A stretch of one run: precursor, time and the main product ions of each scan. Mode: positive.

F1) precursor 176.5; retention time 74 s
Mass  rel_int
56.1  4
90.8  1
93.1  12
95.0  5
105.0  2
118.9  3
120.9  5
133.0  20
134.5  3
135.1  2
146.1  5
148.5  17
149.2  13
150.9  6
152.5  2
153.6  13
157.8  14
158.9  24
159.6  4
166.5  15
170.2  6
176.7  100

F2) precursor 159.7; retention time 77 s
Mass  rel_int
71.0  8
88.8  67
90.0  6
106.6  5
107.8  11
114.8  28
122.6  6
125.2  6
128.8  83
130.6  13
132.0  19
133.8  4
134.9  6
135.7  34
137.0  6
141.0  5
141.8  77
144.6  16
146.7  89
147.8  14
148.7  9
149.7  10
157.6  6
159.7  100

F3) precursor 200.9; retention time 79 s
Mass  rel_int
100.9  5
110.9  14
128.8  100
146.8  15
182.9  32

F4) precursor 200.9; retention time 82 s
Mass  rel_int
101.0  6
110.9  19
127.9  6
128.8  100
146.7  31
183.0  35

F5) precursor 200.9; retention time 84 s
Mass  rel_int
100.9  4
110.9  21
128.1  8
128.8  100
146.8  17
182.9  28

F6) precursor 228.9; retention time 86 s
Mass  rel_int
110.8  7
128.8  48
140.9  7
146.1  5
146.8  59
192.9  12
210.9  100

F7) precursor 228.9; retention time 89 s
Mass  rel_int
111.0  4
128.8  50
140.9  12
146.8  50
193.0  13
210.9  100

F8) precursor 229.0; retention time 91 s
Mass  rel_int
82.8  7
110.7  10
128.8  69
140.9  22
146.8  84
192.9  27
209.6  4
210.9  100
228.9  4

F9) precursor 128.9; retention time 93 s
Mass  rel_int
101.0  20
110.9  100
128.8  11

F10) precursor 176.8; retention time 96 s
Mass  rel_int
134.9  9
149.0  5
158.9  100
176.8  53

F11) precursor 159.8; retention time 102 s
Mass  rel_int
79.0  13
81.0  20
88.8  34
107.9  11
114.8  54
122.6  6
124.8  5
126.5  6
128.9  100
130.2  6
130.9  62
131.8  30
132.7  5
141.7  52
142.8  7
146.0  27
146.7  66
147.6  6
148.9  43
149.8  23
153.7  8
155.8  10
156.9  6

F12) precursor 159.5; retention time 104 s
Mass  rel_int
71.0  12
80.5  5
88.8  39
90.1  7
90.8  5
103.9  8
106.7  6
114.9  17
116.9  12
125.9  6
128.9  100
130.9  24
133.5  4
134.9  7
135.9  10
140.6  7
141.6  16
146.8  64
159.8  16

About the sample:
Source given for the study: lichen-associated bacterial communities
Acquired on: Ion trap LC/MS Thermo
Preparation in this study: Bacterial extracts analysed by LC-MS on a Thermo ion trap instrument in positive ionisation mode.
Method: positive mode, ion trap LC-MS
Study: lichen-associated bacterial communities extracts positive mode
